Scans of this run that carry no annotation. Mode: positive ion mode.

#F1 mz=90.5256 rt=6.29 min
79.0161 45
87.0072 18
88.0229 100

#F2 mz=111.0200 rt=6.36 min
77.9978 10
87.0044 100
96.0066 29
97.0116 16
97.0303 11
97.1348 9
99.0112 55
100.0095 9
106.0170 12
109.0169 7

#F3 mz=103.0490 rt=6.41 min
79.0179 31
81.0575 3
88.0225 100
97.0277 55
101.0581 3
103.0490 12

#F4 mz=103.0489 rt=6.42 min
79.0174 62
80.0117 5
81.0155 5
88.0224 100
89.0285 4
91.0270 6
97.0277 76
97.1283 4
100.0291 4
103.0482 5

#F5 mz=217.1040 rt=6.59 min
80.9481 26
134.8878 7
151.9413 17
179.0113 8
203.0141 10
215.0168 4
217.1043 100

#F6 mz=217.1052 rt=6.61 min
133.9306 11
151.9017 13
151.9390 8
176.9613 11
176.9751 11
177.0023 9
183.9717 15
212.9970 11
217.1066 100

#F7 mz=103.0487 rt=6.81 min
79.0174 70
84.9578 7
88.0224 100
97.0287 70

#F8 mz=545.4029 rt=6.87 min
299.9349 3
376.9431 4
430.8446 4
431.3464 4
461.7265 4
489.4725 4
498.4816 4
502.8360 4
505.4578 4
545.4000 100

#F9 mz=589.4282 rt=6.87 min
177.1145 6
259.9652 5
285.9669 5
352.3677 6
382.8519 5
418.8781 5
451.3293 5
534.9370 5
567.8798 5
589.4283 100

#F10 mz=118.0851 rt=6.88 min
116.9719 17
118.0453 12
118.0871 100
118.1223 7

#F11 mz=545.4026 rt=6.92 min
80.9450 26
236.9679 11
244.0914 14
305.8720 10
371.8665 12
435.0478 11
439.9813 11
510.0089 15
538.7936 13
545.3953 100

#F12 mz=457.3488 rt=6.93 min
216.9746 2
257.1078 2
326.7510 2
339.2671 3
358.7006 2
372.1580 2
374.9301 2
415.2460 4
438.3523 2
457.3505 100

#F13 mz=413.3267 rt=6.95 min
156.8883 4
172.8796 4
330.9146 4
333.3642 5
348.8843 4
349.9725 5
358.3065 4
365.8983 4
392.1242 5
413.3224 100

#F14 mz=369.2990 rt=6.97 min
187.0207 6
219.0918 6
228.9108 5
262.0116 10
302.9471 7
307.8376 7
309.8855 6
310.9038 8
324.8687 7
369.2965 100

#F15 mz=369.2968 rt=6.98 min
80.9463 10
231.1533 8
236.1038 12
261.8985 10
266.8421 7
287.0735 9
294.9385 7
323.0043 7
325.9914 7
369.2984 100

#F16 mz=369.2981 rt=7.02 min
83.0499 6
126.0538 7
172.8548 6
196.9467 6
201.1921 9
215.9477 6
240.9184 8
283.7647 7
327.9638 7
369.2956 100

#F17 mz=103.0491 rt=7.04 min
79.0163 16
82.0588 6
84.9563 6
88.0220 92
88.1106 6
89.0198 7
97.0280 100
100.0753 5
103.0513 13

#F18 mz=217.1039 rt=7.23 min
80.9447 11
151.9410 8
153.9323 8
174.9573 7
184.9958 10
194.9807 10
195.0467 11
200.0879 7
209.9907 8
217.1044 100

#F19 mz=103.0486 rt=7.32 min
79.0180 60
88.0231 100
91.0261 6
92.8861 8
97.0284 39
103.0483 8

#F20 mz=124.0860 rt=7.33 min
83.0665 9
124.0855 100

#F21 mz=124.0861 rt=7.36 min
115.9587 4
124.0870 100

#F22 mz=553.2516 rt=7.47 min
117.9599 8
118.9532 10
208.8942 9
266.9347 13
333.9163 9
370.1884 9
523.0591 12
527.0160 9
527.9828 8
553.2567 100

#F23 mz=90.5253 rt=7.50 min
79.0170 100
80.0047 81
87.0045 58
88.0171 65

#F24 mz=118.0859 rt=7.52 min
76.9349 12
118.0858 100

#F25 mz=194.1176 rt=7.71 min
107.0497 9
135.0446 25
136.1191 9
172.9498 14
183.0607 12
194.1186 100

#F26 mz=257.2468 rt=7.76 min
82.9374 13
85.1009 18
96.9233 10
97.0604 10
125.1263 10
151.1471 11
158.9136 14
173.1582 12
196.1398 10
257.2502 100

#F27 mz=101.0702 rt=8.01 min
79.0182 7
88.0221 18
88.9992 7
97.0270 16
98.0075 26
101.0690 100

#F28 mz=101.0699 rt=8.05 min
79.0206 27
87.9276 3
88.0228 34
98.0099 10
101.0699 100

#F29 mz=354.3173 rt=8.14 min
85.0463 9
95.0863 10
127.0930 9
139.1464 9
190.0416 10
313.2938 10
331.3041 50
332.3013 12
332.3233 9
354.3189 100

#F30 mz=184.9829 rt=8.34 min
117.9793 45
127.9743 26
139.9871 21
143.9573 58
143.9960 13
153.9622 14
161.9685 100
162.0039 11
178.9905 24
179.9794 50

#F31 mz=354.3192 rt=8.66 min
89.0366 13
95.0151 20
117.0735 14
145.1035 11
226.9545 17
284.8144 10
307.8807 11
331.3052 100
332.3055 40
354.3187 94

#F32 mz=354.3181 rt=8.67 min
77.0023 18
80.9476 14
90.9772 14
147.0843 25
313.2903 26
314.2924 18
317.1675 13
331.3028 96
349.3156 19
354.3139 100

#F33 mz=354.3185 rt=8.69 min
75.0260 13
77.0051 11
80.9458 10
99.0624 9
118.0806 11
313.2906 15
331.3051 57
332.3051 32
334.1162 10
354.3180 100

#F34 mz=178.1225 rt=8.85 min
74.9296 5
91.0531 7
119.0473 16
120.0504 6
135.9229 6
148.0867 7
153.9383 3
178.1238 100

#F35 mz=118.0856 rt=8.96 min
116.9714 20
117.9611 11
118.0847 100
118.3523 3

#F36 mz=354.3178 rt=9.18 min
90.9729 9
131.0866 22
162.1050 8
220.0788 8
279.8607 8
331.3026 100
336.0985 7
349.3210 19
352.2014 9
354.3198 86

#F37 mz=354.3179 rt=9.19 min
156.0760 10
170.0280 10
286.8589 11
295.2897 9
308.9014 11
331.3016 75
332.3067 13
333.3214 12
350.3212 14
354.3199 100

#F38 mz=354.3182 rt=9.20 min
75.0255 14
77.0044 19
99.0610 11
117.0729 11
298.8436 10
313.2900 19
331.2330 10
331.3009 77
332.3033 21
354.3159 100

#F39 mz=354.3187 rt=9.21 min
77.0053 21
80.9473 16
95.0150 13
117.0719 9
131.0909 15
161.1218 9
183.9673 9
313.2896 14
331.3029 100
354.3171 77

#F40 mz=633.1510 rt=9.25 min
117.0903 5
162.9098 6
223.0669 10
355.0666 5
358.0683 5
371.1158 5
373.0876 8
446.7340 6
593.2694 7
633.1496 100

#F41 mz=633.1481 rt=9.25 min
285.0188 4
352.8803 3
371.0920 3
373.0964 6
382.0693 3
453.7425 4
470.9485 4
584.7515 3
594.7352 4
633.1488 100

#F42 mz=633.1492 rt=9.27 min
90.9775 5
158.9848 6
225.0590 5
284.0512 5
372.0935 12
465.8716 6
505.7096 5
540.6799 5
542.6647 5
633.1456 100

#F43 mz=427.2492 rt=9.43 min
179.0033 15
180.9846 7
194.9954 15
197.0084 7
198.9900 12
199.9914 11
213.0069 15
229.9700 7
265.0718 11
427.2518 100

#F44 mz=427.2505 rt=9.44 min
179.0022 25
194.9933 14
197.0113 28
198.0119 10
210.9810 23
229.0059 12
266.0899 13
279.0906 11
281.0737 21
427.2480 100

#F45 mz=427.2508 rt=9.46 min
117.0907 14
179.0015 20
180.9782 11
196.9757 13
197.0119 9
213.0062 14
229.0048 30
233.0038 9
425.3700 10
427.2518 100

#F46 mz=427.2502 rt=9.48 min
178.9994 13
181.0022 11
194.9977 25
210.9917 14
213.0039 10
228.9987 14
247.0606 11
294.1969 12
355.8112 8
427.2495 100

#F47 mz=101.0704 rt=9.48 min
98.0061 4
101.0696 100

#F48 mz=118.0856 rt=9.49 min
116.9729 12
117.9620 11
118.0856 100

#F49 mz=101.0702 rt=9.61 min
88.0211 6
89.0023 5
98.0080 12
99.0112 7
101.0690 100

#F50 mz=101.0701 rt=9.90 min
78.9963 5
80.0086 6
98.0070 7
101.0689 100

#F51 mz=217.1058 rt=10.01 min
80.9479 14
90.9772 9
133.9299 8
151.9406 11
174.9560 8
176.9497 4
217.1041 100

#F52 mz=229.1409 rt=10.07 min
107.9671 9
119.9692 7
145.9534 7
159.0952 5
163.9621 6
174.1027 7
184.8904 5
186.9787 15
229.1395 100

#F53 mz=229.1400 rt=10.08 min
116.9494 7
135.1160 11
142.9944 12
160.9100 8
163.9627 19
181.9717 7
186.9847 21
190.9079 10
214.1262 8
229.1409 100

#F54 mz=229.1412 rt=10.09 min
82.9429 6
117.9769 9
120.9793 7
148.0885 8
160.9656 10
163.9567 11
182.9583 8
189.1202 8
190.0232 8
229.1409 100

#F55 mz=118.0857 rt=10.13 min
116.9677 23
117.9592 26
117.9787 17
118.0852 100

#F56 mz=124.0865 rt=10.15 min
80.0481 1
124.0854 100

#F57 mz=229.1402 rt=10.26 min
119.9786 17
149.0675 12
184.8880 28
186.1057 13
187.9873 7
229.1399 100

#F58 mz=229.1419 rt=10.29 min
82.9453 10
119.9762 10
148.0838 10
163.9656 21
171.0944 10
181.9731 16
183.0858 14
186.2123 10
189.1089 11
229.1417 100

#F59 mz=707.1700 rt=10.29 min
184.8929 17
254.0480 7
301.0589 8
302.0262 7
342.7508 9
432.7111 8
517.6573 9
534.7133 9
665.7887 8
707.1677 100

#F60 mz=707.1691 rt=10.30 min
217.9274 5
283.0454 5
336.0813 5
352.8022 5
470.7408 6
471.5491 5
481.8134 8
564.7247 8
593.5851 7
707.1678 100

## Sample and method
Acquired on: maXis
Run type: pooled QC
Project: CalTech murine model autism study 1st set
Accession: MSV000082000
